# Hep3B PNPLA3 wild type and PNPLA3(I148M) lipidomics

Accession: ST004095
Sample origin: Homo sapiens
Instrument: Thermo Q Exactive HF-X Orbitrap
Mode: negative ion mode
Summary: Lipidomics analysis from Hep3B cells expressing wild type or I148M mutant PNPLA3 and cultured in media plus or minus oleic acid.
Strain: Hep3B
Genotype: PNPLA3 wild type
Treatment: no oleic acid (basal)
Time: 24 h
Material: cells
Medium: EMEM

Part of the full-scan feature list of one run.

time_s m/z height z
106 437.2904 4.3e4 -
107 612.3305 7.3e4 1
109 524.2780 3.2e5 1
112 588.3306 1.8e5 1
112 250.1446 9.2e4 -
113 326.1875 7.4e4 1
113 478.2939 6.9e4 1
114 450.2625 3.3e5 1
115 564.3304 1.3e5 1
117 552.2729 4.1e4 -
118 476.2780 1.3e5 1
118 471.2667 1.2e5 1
121 526.2935 4.6e4 1
123 264.1605 7.2e4 -
123 528.2731 5.1e4 1
124 483.2727 2.5e5 1
125 614.3462 4.3e4 1
126 526.3148 2.3e5 1
127 438.2624 6.8e4 1
129 337.2053 1.7e5 1
133 502.2939 4.3e4 1
134 552.3306 8.5e4 1
135 451.1255 1.1e5 1
135 383.1383 4.3e4 1
137 464.2779 9.3e4 1
138 590.3464 5.0e4 1
138 232.9311 4.1e4 -
141 381.2315 1.1e5 1
146 381.1951 6.8e4 1
146 699.3814 5.1e4 1
147 495.1881 3.6e5 1
150 425.2577 1.1e5 -
150 314.1121 1.0e5 -
150 376.0674 5.5e4 -
152 384.9350 9.3e4 -
153 1035.6629 1.5e5 1
153 540.5611 8.9e4 -
153 744.2919 6.5e4 -
153 469.2839 6.3e4 -
153 256.9548 5.3e4 -
153 299.2589 4.5e4 -
153 540.0889 4.4e4 -
154 214.4391 1.3e5 -
154 212.9644 6.5e4 -
154 544.0097 5.3e4 -
154 344.9790 4.8e4 -
155 299.9187 2.8e5 -
155 271.0158 2.1e5 -
155 676.3053 9.9e4 -
155 670.2883 9.3e4 -
155 359.0707 5.5e4 -
156 947.6105 1.7e5 1
156 249.9634 1.5e5 -
156 582.2358 9.1e4 -
156 302.8322 5.6e4 -
156 297.2433 5.4e4 -
156 297.0588 5.3e4 -
156 446.9053 4.2e4 -
157 520.2652 2.8e5 -
157 609.3213 1.1e5 -
157 210.9686 7.7e4 -
157 280.0548 6.3e4 -
157 302.8290 6.2e4 -
157 295.2275 5.2e4 -
157 243.1598 4.2e4 -
158 255.2328 1.6e5 -
158 515.2623 1.3e5 -
158 588.2524 6.3e4 -
158 311.2224 4.7e4 -
159 214.4346 1.5e5 -
159 321.2101 1.2e5 -
159 447.2751 5.3e4 -
159 304.9139 4.5e4 -
160 348.9539 6.8e4 -
160 232.9862 2.3e5 -
160 441.2466 1.2e5 -
160 262.0746 4.9e4 -
160 344.9788 4.3e4 -
161 212.9787 3.5e5 -
161 373.2593 7.8e4 -
161 574.4204 4.8e4 -
161 407.1682 4.8e4 -
162 486.9965 4.5e4 -
162 573.6504 4.3e4 -
163 641.3775 2.3e5 1
163 275.0761 9.5e4 -
163 573.1393 5.5e4 -
164 709.3652 7.1e4 -
164 288.2927 6.2e4 -
164 401.0822 5.7e4 -
165 512.3623 1.0e5 -
165 634.3337 9.0e4 -
165 513.3475 4.0e4 -
166 506.3247 3.4e5 1
166 553.3248 1.2e5 1
166 430.0689 5.6e4 -
166 615.2954 4.8e4 -
166 215.1284 4.1e4 -
167 546.2811 1.1e5 1
167 492.2657 6.4e4 -
167 280.9829 4.4e4 -
167 550.3149 4.2e4 -
168 281.2486 5.5e4 -
169 423.2750 8.0e4 -
170 491.2623 1.9e5 -
171 638.3673 5.2e4 -
175 681.2963 4.4e4 -
176 555.1547 4.6e4 1
176 301.2170 4.1e4 -
178 467.2622 5.5e4 1
183 524.3356 1.3e5 1
186 436.2831 1.1e5 1
187 599.3201 2.3e5 1
189 511.3039 1.2e5 1
190 526.3514 1.5e5 1
192 438.2989 7.9e4 1
193 494.3252 6.5e4 1
195 271.2279 1.4e5 1
195 537.3199 4.9e4 1
195 466.2936 3.9e5 1
199 552.3672 4.7e4 1
199 664.4193 4.1e4 1
201 580.3620 6.7e4 1
203 492.3096 7.4e4 1
206 511.3040 5.1e4 1
206 599.2177 4.5e4 1
209 327.2328 2.2e5 1
211 297.2434 5.3e4 -
215 555.1547 8.1e4 1
219 446.9054 4.0e4 -
220 384.9352 2.0e5 -
220 253.2170 1.0e5 1
220 348.9538 5.7e4 -
221 368.9612 6.0e4 -
221 353.1425 5.1e4 1
226 212.9104 5.1e4 -
227 303.2328 1.3e5 1
228 443.2625 7.7e4 -
230 375.2750 5.2e4 -
232 271.0159 2.1e5 -
235 694.4302 2.0e5 1
236 344.9788 4.3e4 -
237 555.1546 7.1e4 -
237 720.4455 5.4e4 -
237 704.3371 1.3e5 -
237 564.4326 5.1e4 -
237 766.3064 5.1e4 -
238 698.3196 9.5e4 -
238 513.2853 6.7e4 -
239 299.9188 1.2e5 -
239 568.1124 8.1e4 -
239 470.2813 8.1e4 -
239 568.5996 5.1e4 -
239 558.3326 4.4e4 -
240 214.4364 1.2e5 -
240 1091.7243 1.1e5 1
240 772.3238 8.2e4 -
240 834.2940 7.9e4 -
240 227.0920 6.7e4 -
240 311.2226 5.5e4 -
240 840.3121 4.9e4 -
241 571.3703 2.0e5 -
241 207.0882 7.6e4 -
241 391.2620 7.2e4 -
241 239.0922 4.6e4 -
241 359.0707 4.2e4 -
242 212.9787 4.0e5 -
242 469.2779 3.1e5 -
242 401.2906 3.0e5 1
242 283.2640 1.8e5 -
242 510.3468 1.2e5 -
242 264.9342 7.8e4 -
242 429.2827 7.4e4 -
242 407.1683 6.7e4 -
242 302.8287 4.7e4 -
243 548.2967 3.8e5 1
243 1003.6730 1.7e5 1
243 610.2671 1.1e5 -
243 961.6263 6.3e4 -
243 477.2561 5.8e4 -
243 473.2826 5.4e4 -
243 285.2068 5.2e4 -
243 279.2327 4.7e4 -
243 572.3318 4.2e4 -
243 302.8322 4.0e4 -
244 616.2837 9.8e4 -
244 455.2818 6.6e4 -
244 678.2540 5.8e4 -
244 483.3921 5.0e4 -
244 568.1175 4.9e4 -
244 387.1029 4.5e4 -
245 232.9862 3.2e5 -
245 684.2709 7.2e4 -
245 297.0590 6.4e4 -
245 214.4410 5.1e4 -
245 430.0687 4.3e4 -
245 313.2383 6.4e4 -
245 203.0596 4.8e4 -
245 720.4460 4.5e4 -
250 222.8778 4.6e4 -
259 828.4058 5.6e4 1
272 582.3777 7.9e4 1
285 552.3672 8.2e4 1
288 464.3144 2.5e5 1
296 554.3827 1.0e5 1
296 466.3302 7.9e4 1
297 582.3776 1.9e5 1
297 299.2591 7.0e4 1
301 494.3253 8.5e4 1
310 635.4166 1.1e5 1
312 400.1557 5.8e4 -
314 355.1582 1.2e5 1
317 255.2327 3.1e5 1
317 446.9054 1.1e5 -
317 214.4405 7.4e4 -
317 576.8636 6.0e4 -
317 371.1530 5.6e4 -
317 301.2382 4.7e4 -
321 764.6068 1.1e5 -
321 212.8813 7.7e4 -
321 385.9386 6.1e4 -
321 791.6139 5.5e4 -
322 582.8805 7.8e4 -
322 474.2859 6.1e4 -
322 262.0747 4.9e4 -
323 344.9789 5.4e4 -
323 329.2332 4.0e4 -
324 207.0882 1.0e5 -
324 239.0922 5.8e4 -
324 644.8509 5.1e4 -
324 250.9645 5.0e4 -
324 333.0952 4.5e4 -
324 716.6158 4.3e4 -
325 304.9139 8.7e4 -
325 362.9416 5.5e4 -
325 498.9178 4.2e4 -
325 530.8669 4.1e4 -
325 271.0159 2.4e5 -
325 378.9182 1.5e5 -
325 242.9432 1.4e5 -
325 520.9099 1.1e5 -
325 744.5986 8.7e4 -
325 294.9503 7.9e4 -
325 508.8758 7.7e4 -
325 348.9539 5.9e4 -
325 550.8634 5.2e4 -
325 492.8997 4.8e4 -
325 588.8977 4.7e4 -
325 226.9654 4.6e4 -
326 293.1758 2.4e5 1
326 381.1738 2.2e5 1
326 473.2824 1.7e5 -
326 397.1685 1.4e5 1
326 264.9342 1.3e5 -
326 310.9309 1.3e5 -
326 514.8928 1.2e5 -
326 452.9225 1.2e5 -
326 440.8885 7.9e4 -
326 300.9749 7.8e4 -
326 758.5878 7.6e4 -
326 650.8680 4.7e4 -
326 311.2227 4.4e4 -
326 723.6258 4.3e4 -
326 430.9292 4.1e4 -
326 533.1436 4.1e4 -
327 232.9862 3.0e5 1
327 735.5816 2.7e5 1
327 316.9476 2.4e5 -
327 327.2538 1.6e5 1
327 839.6188 1.6e5 1
327 481.3320 1.4e5 1
327 357.2798 1.4e5 1
327 715.6130 8.6e4 -
327 563.5042 6.8e4 1
327 760.5862 6.6e4 -
327 372.9012 6.3e4 -
327 409.3110 6.3e4 -
327 221.1543 6.2e4 -
327 766.6212 6.0e4 1
327 738.5826 5.7e4 -
327 618.8513 5.2e4 -
327 400.9091 5.1e4 -
327 319.1157 4.8e4 -
327 242.1759 4.2e4 -
328 212.9787 3.6e5 1
328 811.5822 1.9e5 1
328 743.5948 1.3e5 -
328 816.6069 9.8e4 -
328 349.2360 8.6e4 -
328 236.1050 5.7e4 -
328 407.1686 5.7e4 -
328 288.9365 4.5e4 -
328 560.8867 4.1e4 -
329 742.6318 1.6e5 1
329 426.1715 1.0e5 -
329 829.5922 6.7e4 1
329 280.9829 4.4e4 -
330 737.5802 1.1e5 -
330 368.9614 9.8e4 -
330 637.4319 4.3e4 -
357 533.2917 7.2e4 1
360 622.4090 4.7e4 -
362 210.9687 5.3e4 -
363 300.0964 2.0e5 -
364 534.3564 1.6e5 1
365 596.3933 2.1e5 1
366 508.3407 3.4e5 1
370 736.5853 1.1e5 -
372 275.0762 6.6e4 -
372 812.5855 5.2e4 -
373 737.5804 7.7e4 -
374 859.5876 2.2e5 1
374 715.6131 7.7e4 -
375 742.6320 1.3e5 1
375 811.5822 9.5e4 -
375 839.6186 6.5e4 1
376 793.6291 4.0e5 1
376 446.3764 1.2e5 1
379 467.2141 7.7e4 1
379 581.2073 5.8e4 1
385 407.2473 5.9e4 1
389 214.4393 4.0e4 -
391 314.1122 6.8e4 -
409 327.2904 5.6e4 1
412 494.3621 1.3e5 1
415 582.4138 9.9e4 1
420 839.4873 2.6e5 1
425 520.9100 1.3e5 1
426 841.6277 1.4e5 1
427 815.4874 2.3e5 1
427 760.5858 4.4e4 -
427 742.6320 1.4e5 -
427 789.5281 5.4e4 1
427 773.6418 4.9e4 1
427 829.5923 4.5e4 1
427 1043.0507 4.1e4 -
428 725.6416 4.1e5 1
428 735.5818 2.6e5 1
428 839.6186 1.9e5 1
428 283.2642 1.5e5 1
428 316.9477 1.4e5 -
428 309.2798 1.2e5 1
428 378.9183 1.1e5 -
428 446.9056 1.1e5 -
428 368.9613 9.8e4 -
428 310.9311 9.7e4 -
428 264.9343 8.7e4 -
428 514.8928 8.6e4 -
428 452.9225 8.6e4 -
428 409.3111 7.7e4 -
428 399.1843 6.2e4 -
428 214.4406 6.0e4 -
428 716.6160 5.9e4 1
428 758.5874 5.7e4 -
428 300.9752 5.6e4 -
428 473.2825 5.3e4 -
428 857.5705 5.1e4 -
428 588.8977 4.4e4 -
428 481.3323 4.2e4 -
429 383.1894 8.4e4 -
429 582.8803 6.2e4 -
429 274.9769 4.3e4 -
429 430.0690 4.0e4 -
436 789.4717 7.6e4 1
437 593.4060 1.2e5 1
437 661.3938 4.0e4 -
441 661.4391 1.2e5 1
442 1045.0651 4.8e4 -
443 214.4388 5.6e4 -
444 691.5035 8.4e4 -
445 803.1977 4.1e4 -
446 773.6422 4.4e4 -
448 232.9863 2.0e5 -
448 242.9944 6.1e4 -
448 439.4156 5.6e4 -
448 842.5519 4.3e4 -
448 296.8930 4.3e4 -
448 790.6316 4.0e4 -
448 222.8778 1.4e5 -
448 715.6129 1.1e5 -
448 743.5947 9.8e4 1
448 264.9343 8.8e4 -
448 207.0882 7.0e4 -
448 840.5403 5.6e4 -
448 210.8835 5.4e4 -
448 326.1873 5.4e4 -
448 239.0923 5.1e4 -
448 202.9283 4.5e4 -
448 271.2277 4.4e4 -
448 221.1542 4.0e4 -
449 811.5821 2.9e5 1
449 839.6187 2.3e5 1
449 1001.4774 2.1e5 1
449 212.9104 2.0e5 -
449 214.4416 1.4e5 -
449 995.4592 9.9e4 -
449 1137.4515 9.5e4 -
449 473.2823 9.4e4 -
449 1131.4349 8.7e4 -
449 743.6351 8.0e4 -
